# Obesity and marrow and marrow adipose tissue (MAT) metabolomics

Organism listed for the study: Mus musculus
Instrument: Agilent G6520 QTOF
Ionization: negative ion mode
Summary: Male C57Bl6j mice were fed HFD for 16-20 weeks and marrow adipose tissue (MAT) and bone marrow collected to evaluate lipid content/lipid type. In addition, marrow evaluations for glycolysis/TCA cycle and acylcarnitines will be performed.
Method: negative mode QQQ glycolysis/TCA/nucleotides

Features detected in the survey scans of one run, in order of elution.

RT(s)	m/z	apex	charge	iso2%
826	409.241	1.9e3	1	-
826	304.778	1.4e3	-	-
826	407.285	1.0e3	-	-
827	114.981	2.2e3	-	-
827	392.786	1.4e3	-	-
828	134.939	1.1e3	-	-
829	274.106	2.5e3	-	-
829	220.941	2.1e3	-	-
829	290.800	1.7e3	-	-
830	416.765	1.9e3	-	-
830	368.758	1.8e3	-	-
830	426.719	1.4e3	-	-
831	318.857	2.0e3	-	-
831	134.943	1.2e3	-	-
832	456.757	1.4e3	-	-
832	412.742	1.3e3	-	-
832	227.203	1.3e3	-	-
832	472.732	1.0e3	-	-
833	342.828	1.9e3	-	-
833	408.751	1.4e3	-	-
833	514.725	1.0e3	-	-
834	358.802	1.6e3	-	-
834	222.888	1.6e3	-	-
834	548.664	1.4e3	-	-
834	198.901	1.2e3	-	-
835	326.849	1.4e3	-	-
836	230.843	2.1e3	-	-
836	474.726	1.6e3	-	-
836	292.828	1.4e3	-	-
838	334.820	2.4e3	-	-
838	310.797	1.6e3	-	-
839	276.855	2.3e3	-	-
839	410.743	1.7e3	-	-
839	228.850	1.2e3	-	-
840	432.736	1.3e3	-	-
840	362.740	1.1e3	-	-
841	238.910	1.0e3	-	-
842	236.916	1.9e3	-	-
842	368.760	1.6e3	-	-
842	358.851	1.1e3	-	-
842	312.845	1.0e3	-	-
843	507.227	1.7e3	-	-
843	294.877	1.5e3	-	-
843	280.848	1.5e3	-	-
843	370.756	1.4e3	-	-
843	296.869	1.0e3	-	-
844	286.809	1.9e3	-	-
844	302.892	1.3e3	-	-
844	366.760	1.0e3	-	-
845	247.044	1.6e3	-	-
845	232.839	1.2e3	-	-
846	416.764	1.7e3	-	-
846	212.876	1.7e3	-	-
846	490.700	1.2e3	-	-
847	310.852	1.2e3	-	-
848	220.941	1.8e3	-	-
848	354.780	1.7e3	-	-
848	350.788	1.6e3	-	-
850	198.897	4.2e3	-	-
850	188.940	3.7e3	-	-
850	114.057	2.8e3	-	-
850	154.063	2.8e3	-	-
850	113.026	2.5e3	-	-
850	200.891	2.2e3	-	-
850	244.909	1.9e3	-	-
850	274.826	1.8e3	-	-
850	303.235	1.7e3	-	-
850	394.778	1.5e3	-	-
850	119.036	1.4e3	-	-
850	168.990	1.4e3	-	-
850	173.107	1.4e3	-	-
851	282.253	2.8e3	-	-
851	262.875	2.7e3	-	-
851	272.832	2.0e3	-	-
851	556.327	1.8e3	-	-
851	246.898	1.6e3	-	-
851	253.219	1.4e3	-	-
851	244.907	1.1e3	-	-
852	554.347	3.3e3	-	-
852	530.305	2.1e3	-	-
852	582.375	1.1e3	-	-
853	270.838	1.4e3	-	-
853	302.884	1.2e3	-	-
853	442.767	1.1e3	-	-
854	336.810	2.1e3	-	-
855	416.769	1.8e3	-	-
855	376.818	1.2e3	-	-
856	392.788	1.4e3	-	-
856	270.842	1.3e3	-	-
857	368.758	2.0e3	-	-
857	119.033	1.1e3	-	-
857	432.745	1.1e3	-	-
857	548.665	1.0e3	-	-
857	363.255	1.0e3	-	-
858	468.711	1.0e3	-	-
859	410.748	1.6e3	-	-
859	428.716	1.0e3	-	-
860	294.824	3.9e3	-	-
860	236.915	1.5e3	-	-
860	326.850	1.3e3	-	-
